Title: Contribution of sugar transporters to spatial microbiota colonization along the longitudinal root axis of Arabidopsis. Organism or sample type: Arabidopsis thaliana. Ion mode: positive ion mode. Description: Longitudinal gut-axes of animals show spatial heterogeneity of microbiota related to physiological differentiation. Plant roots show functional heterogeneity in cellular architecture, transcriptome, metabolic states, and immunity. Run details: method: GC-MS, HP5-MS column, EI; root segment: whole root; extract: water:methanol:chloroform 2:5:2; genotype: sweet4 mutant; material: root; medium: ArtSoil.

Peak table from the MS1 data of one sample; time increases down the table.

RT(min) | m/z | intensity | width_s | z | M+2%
14.90 | 191.0 | 6.6e3 | 3 | - | -
14.90 | 233.1 | 6.2e3 | 2 | - | -
14.90 | 305.1 | 5.7e3 | 3 | - | -
14.90 | 235.0 | 4.8e3 | 2 | - | -
14.90 | 291.1 | 4.6e3 | 2 | - | -
14.90 | 230.1 | 4.4e3 | 2 | - | -
14.91 | 129.0 | 1.7e4 | 3 | - | -
14.91 | 157.1 | 1.6e4 | 2 | 1 | 16
14.91 | 133.0 | 1.5e4 | 3 | - | -
14.91 | 117.0 | 1.5e4 | 4 | - | -
14.91 | 229.1 | 1.3e4 | 2 | - | -
14.91 | 204.1 | 1.3e4 | 3 | - | -
14.91 | 189.1 | 1.1e4 | 2 | - | -
14.91 | 161.1 | 8.3e3 | 2 | - | -
14.91 | 89.0 | 7.5e3 | 2 | - | -
14.91 | 307.1 | 6.0e3 | 2 | - | -
14.91 | 277.1 | 5.5e3 | 2 | - | -
14.91 | 201.1 | 4.7e3 | 3 | - | -
14.91 | 190.0 | 3.2e3 | 3 | - | -
14.93 | 202.1 | 1.1e4 | 2 | - | -
14.93 | 203.0 | 3.8e3 | 5 | - | -
14.93 | 328.1 | 6.1e3 | 2 | 1 | -
14.95 | 179.1 | 1.5e4 | 2 | - | -
14.95 | 355.2 | 4.2e3 | 2 | - | -
14.95 | 180.0 | 4.0e3 | 2 | - | -
14.95 | 265.0 | 3.8e3 | 2 | - | -
14.95 | 192.0 | 2.8e3 | 2 | - | -
14.95 | 100.0 | 1.9e4 | 2 | - | -
14.95 | 354.2 | 9.8e3 | 2 | - | -
14.95 | 163.0 | 3.7e3 | 2 | - | -
14.95 | 382.2 | 5.8e3 | 2 | - | -
14.95 | 333.1 | 3.1e3 | 2 | - | -
14.97 | 299.2 | 3.5e3 | 2 | - | -
15.01 | 244.0 | 1.3e4 | 2 | 1 | -
15.01 | 117.0 | 1.1e4 | 3 | - | -
15.01 | 103.0 | 1.4e4 | 3 | 1 | -
15.01 | 157.0 | 6.1e3 | 2 | - | -
15.02 | 307.2 | 8.8e3 | 2 | - | -
15.02 | 189.0 | 6.0e3 | 3 | - | -
15.02 | 191.1 | 5.4e3 | 3 | - | -
15.02 | 229.1 | 4.1e3 | 2 | - | -
15.02 | 308.1 | 3.1e3 | 2 | - | -
15.03 | 204.1 | 8.2e3 | 3 | - | -
15.06 | 363.1 | 3.8e3 | 2 | - | -
15.07 | 346.1 | 3.7e3 | 3 | - | -
15.07 | 462.2 | 4.0e3 | 2 | 1 | -
15.07 | 231.0 | 3.2e3 | 3 | - | -
15.07 | 319.1 | 4.1e3 | 2 | - | -
15.07 | 188.0 | 4.1e3 | 4 | - | -
15.08 | 143.0 | 5.8e3 | 3 | - | -
15.08 | 160.0 | 5.6e3 | 2 | - | -
15.08 | 229.0 | 2.8e3 | 3 | - | -
15.08 | 335.1 | 3.8e3 | 3 | - | -
15.08 | 89.0 | 3.7e3 | 4 | - | -
15.09 | 257.0 | 3.4e3 | 2 | - | -
15.09 | 205.1 | 2.7e4 | 2 | 1 | -
15.09 | 117.0 | 2.0e4 | 2 | 1 | -
15.09 | 359.1 | 1.0e4 | 2 | - | -
15.09 | 345.1 | 7.5e3 | 2 | - | -
15.09 | 259.1 | 6.3e3 | 2 | - | -
15.09 | 304.1 | 5.4e3 | 2 | - | -
15.09 | 303.1 | 5.3e3 | 2 | - | -
15.09 | 215.0 | 5.2e3 | 2 | - | -
15.09 | 360.1 | 4.4e3 | 3 | - | -
15.09 | 258.0 | 3.3e3 | 3 | - | -
15.10 | 331.1 | 6.3e3 | 3 | - | -
15.10 | 361.1 | 6.1e3 | 2 | 1 | -
15.10 | 449.2 | 5.5e3 | 2 | - | -
15.10 | 450.2 | 4.6e3 | 4 | - | -
15.10 | 260.1 | 3.9e3 | 3 | - | -
15.10 | 419.1 | 2.7e3 | 2 | - | -
15.10 | 232.1 | 6.4e3 | 3 | - | -
15.13 | 221.1 | 1.5e4 | 2 | 1 | 15
15.13 | 503.2 | 1.1e4 | 2 | 1 | -
15.13 | 415.0 | 5.2e3 | 2 | 1 | 29
15.13 | 505.1 | 4.0e3 | 2 | 1 | 17
15.13 | 295.1 | 3.2e3 | 2 | - | -
15.13 | 281.0 | 2.6e4 | 2 | 1 | 18
15.13 | 355.1 | 1.1e4 | 2 | 1 | 27
15.13 | 429.1 | 1.1e4 | 2 | 1 | 30
15.13 | 207.0 | 9.7e3 | 4 | 1 | 16
15.13 | 341.0 | 8.7e3 | 2 | 1 | 30
15.13 | 326.9 | 2.8e3 | 2 | 1 | -
15.19 | 319.1 | 3.6e3 | 3 | - | -
15.24 | 331.1 | 5.5e3 | 4 | - | -
15.29 | 227.1 | 2.7e4 | 2 | 1 | 10
15.29 | 353.1 | 1.2e4 | 2 | 1 | 10
15.32 | 292.1 | 7.6e3 | 3 | 1 | 17
15.32 | 333.1 | 8.1e3 | 3 | - | -
15.32 | 319.1 | 7.1e3 | 3 | - | -
15.32 | 320.1 | 2.7e3 | 3 | - | -
15.33 | 305.1 | 9.7e3 | 3 | 1 | 29
15.33 | 361.1 | 4.6e3 | 2 | - | -
15.33 | 221.1 | 4.0e3 | 3 | - | -
15.33 | 169.0 | 3.8e3 | 2 | - | -
15.33 | 233.0 | 3.1e3 | 2 | - | -
15.34 | 218.1 | 1.7e4 | 2 | - | -
15.34 | 189.1 | 1.5e4 | 2 | - | -
15.34 | 129.1 | 1.4e4 | 2 | - | -
15.34 | 117.0 | 8.6e3 | 3 | - | -
15.34 | 219.1 | 7.8e3 | 2 | 1 | -
15.34 | 231.1 | 6.5e3 | 2 | - | -
15.34 | 203.1 | 5.8e3 | 2 | - | -
15.34 | 143.0 | 4.9e3 | 3 | - | -
15.34 | 243.1 | 4.8e3 | 2 | - | -
15.34 | 435.2 | 4.2e3 | 2 | - | -
15.34 | 200.1 | 3.8e3 | 2 | - | -
15.34 | 190.1 | 3.8e3 | 2 | - | -
15.34 | 317.1 | 3.0e3 | 2 | - | -
15.34 | 345.1 | 3.5e3 | 2 | - | -
15.34 | 113.1 | 3.4e3 | 2 | - | -
15.38 | 159.0 | 2.7e3 | 3 | - | -
15.39 | 291.1 | 8.5e3 | 2 | - | -
15.39 | 157.1 | 5.7e3 | 2 | - | -
15.39 | 201.0 | 4.6e3 | 3 | - | -
15.39 | 247.1 | 5.0e3 | 2 | 1 | -
15.40 | 361.1 | 3.0e3 | 2 | - | -
15.44 | 293.2 | 1.1e4 | 2 | 1 | 10
15.46 | 211.0 | 7.7e3 | 2 | 1 | -
15.46 | 243.1 | 5.1e3 | 2 | - | -
15.46 | 340.1 | 3.8e3 | 2 | 1 | 20
15.49 | 332.1 | 5.4e3 | 2 | - | -
15.50 | 327.1 | 6.9e3 | 2 | 1 | 13
15.50 | 110.0 | 3.3e3 | 2 | - | -
15.50 | 174.1 | 3.1e3 | 2 | - | -
15.51 | 230.1 | 7.2e3 | 4 | - | -
15.53 | 116.0 | 1.1e4 | 2 | - | -
15.53 | 161.0 | 4.3e3 | 3 | - | -
15.53 | 117.0 | 2.0e4 | 3 | 1 | -
15.53 | 247.1 | 6.2e3 | 2 | 1 | -
15.53 | 128.0 | 4.1e3 | 2 | - | -
15.53 | 272.1 | 3.1e3 | 1 | - | -
15.53 | 274.1 | 2.7e3 | 2 | - | -
15.53 | 156.1 | 7.1e3 | 2 | - | -
15.53 | 271.1 | 4.0e3 | 2 | - | -
15.54 | 286.2 | 5.3e3 | 2 | - | -
15.54 | 158.0 | 2.9e3 | 3 | - | -
15.54 | 102.0 | 5.2e3 | 3 | - | -
15.54 | 346.1 | 3.0e3 | 3 | - | -
15.55 | 189.1 | 2.6e4 | 2 | - | -
15.55 | 204.1 | 2.0e4 | 2 | - | -
15.55 | 433.2 | 1.9e4 | 2 | 1 | -
15.55 | 129.0 | 1.8e4 | 2 | - | -
15.55 | 191.1 | 1.7e4 | 2 | 1 | 12
15.55 | 157.0 | 1.5e4 | 3 | - | -
15.55 | 229.1 | 1.2e4 | 2 | - | -
15.55 | 143.0 | 1.0e4 | 2 | 1 | -
15.55 | 231.1 | 4.0e3 | 4 | - | -
15.55 | 203.1 | 3.1e3 | 3 | - | -
15.55 | 405.1 | 3.0e3 | 2 | - | -
15.55 | 307.1 | 2.5e4 | 2 | 1 | 12
15.55 | 277.1 | 2.1e4 | 2 | 1 | 18
15.55 | 359.1 | 1.8e4 | 2 | 1 | -
15.55 | 133.0 | 1.6e4 | 3 | - | -
15.55 | 435.2 | 1.4e4 | 2 | 1 | -
15.55 | 331.1 | 1.3e4 | 2 | 1 | -
15.55 | 221.1 | 1.3e4 | 4 | 1 | 16
15.55 | 291.1 | 8.9e3 | 2 | - | -
15.55 | 345.1 | 7.7e3 | 2 | - | -
15.55 | 245.1 | 7.0e3 | 2 | 1 | -
15.55 | 190.1 | 6.9e3 | 2 | - | -
15.55 | 220.1 | 5.8e3 | 2 | - | -
15.55 | 423.2 | 5.3e3 | 2 | 1 | 20
15.55 | 379.1 | 3.8e3 | 2 | 1 | 22
15.55 | 406.2 | 3.6e3 | 2 | - | -
15.55 | 407.1 | 3.4e3 | 2 | 1 | 29
15.55 | 169.0 | 3.2e3 | 3 | - | -
15.55 | 269.0 | 3.1e3 | 2 | - | -
15.57 | 297.1 | 5.6e3 | 3 | 1 | -
15.58 | 281.0 | 3.7e3 | 3 | - | -
15.60 | 170.0 | 4.5e3 | 2 | - | -
15.61 | 246.1 | 4.7e3 | 2 | - | -
15.61 | 290.0 | 3.0e3 | 2 | - | -
15.63 | 209.1 | 2.8e3 | 2 | - | -
15.63 | 97.1 | 2.6e4 | 2 | - | -
15.63 | 95.1 | 2.6e4 | 2 | - | -
15.63 | 159.1 | 2.4e4 | 2 | 1 | 11
15.63 | 81.1 | 2.1e4 | 2 | - | -
15.63 | 134.0 | 2.0e4 | 2 | - | -
15.63 | 67.1 | 1.6e4 | 2 | - | -
15.63 | 72.1 | 1.6e4 | 2 | - | -
15.63 | 111.1 | 1.4e4 | 2 | - | -
15.63 | 61.0 | 1.4e4 | 2 | 1 | 9
15.63 | 71.1 | 1.3e4 | 2 | - | -
15.63 | 84.1 | 1.3e4 | 2 | - | -
15.63 | 99.1 | 1.2e4 | 2 | - | -
15.63 | 109.1 | 1.1e4 | 2 | - | -
15.63 | 85.1 | 1.0e4 | 2 | - | -
15.63 | 173.1 | 9.5e3 | 2 | - | -
15.63 | 70.1 | 8.8e3 | 2 | - | -
15.63 | 112.1 | 8.3e3 | 2 | - | -
15.63 | 199.1 | 8.0e3 | 2 | - | -
15.63 | 213.1 | 7.8e3 | 2 | 1 | -
15.63 | 216.1 | 7.3e3 | 3 | - | -
15.63 | 283.2 | 6.7e3 | 2 | 1 | -
15.63 | 121.0 | 6.1e3 | 2 | - | -
15.63 | 93.1 | 6.0e3 | 2 | - | -
15.63 | 87.0 | 5.7e3 | 2 | - | -
15.63 | 195.1 | 5.5e3 | 2 | - | -
15.63 | 144.1 | 5.4e3 | 2 | - | -
15.63 | 174.0 | 5.3e3 | 2 | - | -
15.63 | 86.0 | 5.3e3 | 2 | - | -
15.63 | 82.1 | 5.2e3 | 2 | - | -
15.63 | 125.1 | 5.0e3 | 2 | - | -
15.63 | 123.0 | 4.5e3 | 2 | - | -
15.63 | 139.1 | 3.8e3 | 2 | - | -
15.63 | 153.1 | 3.7e3 | 2 | - | -
15.64 | 185.1 | 2.7e4 | 2 | 1 | -
15.64 | 187.1 | 2.6e4 | 2 | - | -
15.64 | 143.0 | 2.4e4 | 2 | - | -
15.64 | 98.1 | 2.3e4 | 2 | - | -
15.64 | 229.1 | 2.2e4 | 2 | - | -
15.64 | 257.1 | 1.9e4 | 2 | - | -
15.64 | 171.1 | 1.8e4 | 2 | - | -
15.64 | 105.0 | 1.6e4 | 2 | - | -
15.64 | 89.0 | 1.5e4 | 2 | - | -
15.64 | 157.0 | 1.2e4 | 2 | - | -
15.64 | 215.1 | 1.2e4 | 2 | - | -
15.64 | 299.2 | 1.1e4 | 2 | 1 | 12
15.64 | 188.1 | 1.1e4 | 2 | - | -
15.64 | 227.1 | 1.0e4 | 2 | - | -
15.64 | 101.0 | 9.4e3 | 2 | - | -
15.64 | 241.1 | 8.9e3 | 2 | 1 | -
15.64 | 230.1 | 8.0e3 | 2 | - | -
15.64 | 135.0 | 7.5e3 | 2 | - | -
15.64 | 115.0 | 7.2e3 | 2 | - | -
15.64 | 154.1 | 6.0e3 | 2 | - | -
15.64 | 172.0 | 5.9e3 | 2 | - | -
15.64 | 107.0 | 5.9e3 | 2 | - | -
15.64 | 96.1 | 5.9e3 | 2 | - | -
15.64 | 255.1 | 5.7e3 | 2 | 1 | -
15.64 | 91.0 | 5.2e3 | 2 | - | -
15.64 | 68.1 | 5.2e3 | 2 | - | -
15.64 | 327.2 | 5.0e3 | 2 | - | -
15.64 | 113.0 | 4.7e3 | 2 | - | -
15.64 | 311.2 | 4.0e3 | 2 | - | -
15.64 | 190.1 | 4.0e3 | 2 | - | -
15.64 | 182.1 | 3.2e3 | 2 | - | -
15.64 | 110.1 | 3.2e3 | 3 | - | -
15.64 | 183.0 | 3.1e3 | 2 | - | -
15.64 | 88.0 | 2.7e3 | 2 | - | -
15.64 | 90.0 | 2.7e3 | 2 | - | -
15.64 | 177.0 | 2.7e3 | 2 | - | -
15.64 | 169.1 | 2.4e4 | 2 | 1 | -
15.64 | 205.1 | 2.0e4 | 2 | - | -
15.64 | 191.1 | 1.8e4 | 2 | 1 | 14
15.64 | 219.1 | 1.3e4 | 2 | 1 | -
15.64 | 231.1 | 1.3e4 | 2 | - | -
15.64 | 331.1 | 9.2e3 | 2 | - | -
15.64 | 162.0 | 7.3e3 | 2 | - | -
15.64 | 155.0 | 6.3e3 | 2 | - | -
15.64 | 258.1 | 6.0e3 | 2 | - | -
15.64 | 163.0 | 5.8e3 | 2 | - | -
15.64 | 206.1 | 5.7e3 | 2 | - | -
15.64 | 175.0 | 4.4e3 | 2 | - | -
15.64 | 259.1 | 4.3e3 | 2 | - | -
15.64 | 263.1 | 3.8e3 | 2 | 1 | -
15.64 | 232.1 | 3.7e3 | 3 | - | -
15.64 | 275.1 | 3.4e3 | 2 | 1 | -
15.64 | 104.0 | 3.4e3 | 2 | - | -
15.64 | 158.0 | 3.3e3 | 2 | - | -
15.64 | 228.1 | 3.0e3 | 2 | - | -
15.64 | 345.1 | 2.8e3 | 2 | 1 | -
15.64 | 189.0 | 1.4e4 | 2 | - | -
15.64 | 332.1 | 6.3e3 | 2 | - | -
15.64 | 291.1 | 3.1e3 | 2 | - | -
15.64 | 303.1 | 2.7e3 | 2 | - | -
15.70 | 282.1 | 3.0e3 | 2 | 1 | -
15.70 | 333.1 | 1.8e4 | 2 | 1 | 19
15.70 | 292.1 | 1.5e4 | 2 | - | -
15.70 | 319.1 | 1.4e4 | 3 | 1 | 28
15.70 | 293.1 | 5.2e3 | 2 | - | -
15.70 | 277.1 | 4.7e3 | 2 | 1 | 24
15.70 | 359.1 | 3.7e3 | 2 | 1 | -
15.70 | 294.1 | 2.8e3 | 2 | - | -
15.71 | 305.1 | 1.6e4 | 3 | - | -
15.71 | 306.1 | 6.8e3 | 3 | - | -
15.71 | 433.2 | 3.0e3 | 2 | 1 | -
15.71 | 435.2 | 2.7e3 | 2 | 1 | -
15.72 | 318.1 | 3.3e3 | 3 | - | -
15.73 | 201.1 | 3.2e3 | 3 | - | -
15.74 | 234.0 | 6.0e3 | 2 | 1 | -
15.74 | 264.0 | 3.5e3 | 2 | - | -
15.79 | 144.0 | 6.3e3 | 2 | - | -
15.79 | 232.1 | 5.2e3 | 3 | - | -
15.79 | 366.1 | 3.7e3 | 2 | 1 | 13
15.87 | 289.2 | 7.6e3 | 2 | 1 | -
15.87 | 200.1 | 4.9e3 | 2 | - | -
15.88 | 156.1 | 1.0e4 | 3 | - | -
15.88 | 354.1 | 7.1e3 | 2 | 1 | -
15.92 | 333.1 | 1.1e4 | 2 | - | -
15.92 | 292.1 | 5.7e3 | 2 | - | -
15.94 | 115.0 | 9.3e3 | 3 | - | -
15.94 | 101.0 | 2.2e4 | 3 | - | -
15.94 | 188.1 | 1.6e4 | 2 | - | -
15.94 | 171.0 | 1.5e4 | 3 | - | -
15.94 | 172.1 | 1.3e4 | 2 | - | -
15.94 | 174.0 | 1.1e4 | 2 | - | -
15.94 | 99.0 | 8.0e3 | 3 | - | -
15.94 | 102.0 | 7.4e3 | 3 | - | -
15.94 | 201.0 | 6.1e3 | 3 | - | -
15.94 | 285.1 | 5.4e3 | 2 | - | -
15.94 | 70.0 | 4.5e3 | 6 | - | -
15.94 | 357.1 | 4.2e3 | 3 | - | -
15.94 | 200.0 | 4.0e3 | 3 | - | -
15.94 | 330.1 | 3.3e3 | 2 | - | -
15.95 | 173.0 | 2.0e4 | 3 | - | -
15.95 | 116.1 | 1.9e4 | 2 | - | -
15.95 | 72.1 | 1.2e4 | 3 | - | -
15.95 | 132.0 | 9.7e3 | 3 | - | -
15.95 | 175.0 | 8.7e3 | 3 | - | -
15.95 | 242.1 | 7.0e3 | 3 | - | -
15.95 | 146.1 | 6.7e3 | 2 | - | -
15.95 | 86.0 | 4.3e3 | 3 | - | -
15.95 | 71.1 | 4.8e3 | 12 | - | -
16.00 | 144.0 | 4.5e3 | 8 | - | -
16.00 | 227.1 | 2.4e4 | 2 | 1 | -
16.00 | 257.1 | 2.2e4 | 11 | - | -
16.00 | 130.0 | 1.7e4 | 3 | - | -
16.00 | 186.0 | 1.4e4 | 2 | - | -
16.00 | 232.1 | 1.1e4 | 2 | - | -
16.00 | 84.0 | 8.8e3 | 2 | - | -
16.00 | 184.0 | 4.7e3 | 3 | - | -
16.00 | 214.1 | 3.5e3 | 2 | - | -
16.00 | 114.0 | 3.2e3 | 2 | - | -
16.00 | 202.0 | 1.5e4 | 2 | - | -
16.00 | 158.1 | 1.2e4 | 2 | - | -
16.00 | 213.1 | 1.2e4 | 2 | - | -
16.00 | 142.0 | 7.5e3 | 9 | - | -
16.00 | 216.1 | 7.3e3 | 3 | - | -
16.00 | 170.0 | 6.4e3 | 2 | - | -
16.00 | 185.0 | 6.3e3 | 2 | - | -
16.00 | 128.0 | 6.1e3 | 2 | - | -
16.00 | 156.0 | 5.5e3 | 3 | - | -
16.00 | 241.1 | 4.5e3 | 2 | - | -
16.00 | 225.0 | 2.7e3 | 2 | - | -
16.01 | 211.0 | 3.1e3 | 2 | - | -
16.01 | 383.1 | 8.9e3 | 2 | 1 | 20
16.02 | 440.2 | 2.7e3 | 11 | 1 | -
16.02 | 187.0 | 1.7e4 | 2 | - | -
16.02 | 290.1 | 5.3e3 | 2 | - | -
16.02 | 299.1 | 4.6e3 | 2 | 1 | 27
16.05 | 309.1 | 1.8e4 | 5 | - | -
16.05 | 146.1 | 1.2e4 | 1 | - | -
16.05 | 382.1 | 4.3e3 | 2 | - | -
16.05 | 310.1 | 6.5e3 | 3 | - | -
16.05 | 410.2 | 5.0e3 | 2 | 1 | 20
16.05 | 280.1 | 3.1e3 | 2 | - | -
16.05 | 90.0 | 2.8e3 | 8 | - | -
16.07 | 338.1 | 4.0e3 | 2 | - | -
16.07 | 348.1 | 3.8e3 | 8 | - | -
16.08 | 278.1 | 9.5e3 | 4 | - | -
16.08 | 466.2 | 1.1e4 | 5 | 1 | -
16.08 | 335.1 | 9.2e3 | 5 | - | -
16.08 | 209.0 | 8.2e3 | 5 | - | -
16.08 | 106.0 | 4.4e3 | 9 | - | -
16.08 | 120.0 | 2.9e3 | 8 | - | -
16.08 | 248.1 | 2.2e4 | 5 | - | -
16.08 | 334.1 | 1.5e4 | 5 | - | -
16.08 | 105.0 | 9.3e3 | 6 | - | -
16.08 | 376.1 | 7.8e3 | 6 | - | -
16.08 | 303.1 | 6.6e3 | 12 | - | -
16.09 | 263.1 | 1.5e4 | 5 | - | -
16.09 | 264.1 | 8.1e3 | 5 | - | -
16.09 | 87.0 | 5.0e3 | 8 | - | -
16.09 | 336.1 | 4.2e3 | 5 | - | -
16.09 | 468.2 | 3.7e3 | 4 | 1 | 14
16.09 | 351.1 | 2.7e4 | 5 | 1 | 21
16.09 | 273.1 | 2.6e4 | 5 | 1 | 18
16.09 | 291.1 | 2.1e4 | 5 | - | -
16.09 | 250.1 | 1.2e4 | 5 | - | -
16.09 | 102.1 | 4.3e3 | 3 | - | -
16.09 | 256.0 | 3.1e3 | 5 | - | -
16.09 | 279.1 | 5.3e3 | 5 | - | -
16.10 | 119.0 | 2.2e4 | 6 | - | -
16.10 | 345.1 | 1.7e4 | 5 | 1 | -
16.10 | 287.1 | 1.1e4 | 5 | 1 | -
16.10 | 347.1 | 1.1e4 | 9 | - | -
16.10 | 91.0 | 1.0e4 | 8 | - | -
16.10 | 215.1 | 1.0e4 | 12 | - | -
16.10 | 89.0 | 9.0e3 | 5 | - | -
16.10 | 255.1 | 7.8e3 | 5 | - | -
16.10 | 292.1 | 7.3e3 | 6 | - | -
16.10 | 265.1 | 5.5e3 | 5 | 1 | 22
16.10 | 233.0 | 1.9e4 | 5 | 1 | 24
16.10 | 230.1 | 1.6e4 | 8 | - | -
16.10 | 145.0 | 1.3e4 | 4 | - | -
16.10 | 134.0 | 9.9e3 | 8 | - | -
16.10 | 161.0 | 9.8e3 | 5 | - | -
16.10 | 453.2 | 9.5e3 | 3 | 1 | 24
16.10 | 317.1 | 8.1e3 | 5 | - | -
16.10 | 318.1 | 6.4e3 | 5 | - | -
16.10 | 377.1 | 6.2e3 | 5 | - | -
16.10 | 251.0 | 6.0e3 | 4 | - | -
16.10 | 199.0 | 4.8e3 | 4 | - | -
16.10 | 83.0 | 3.5e3 | 9 | - | -
16.10 | 304.1 | 3.3e3 | 9 | - | -
16.10 | 143.0 | 2.6e4 | 4 | - | -
16.10 | 190.1 | 1.5e4 | 4 | - | -
16.10 | 247.1 | 1.2e4 | 4 | - | -
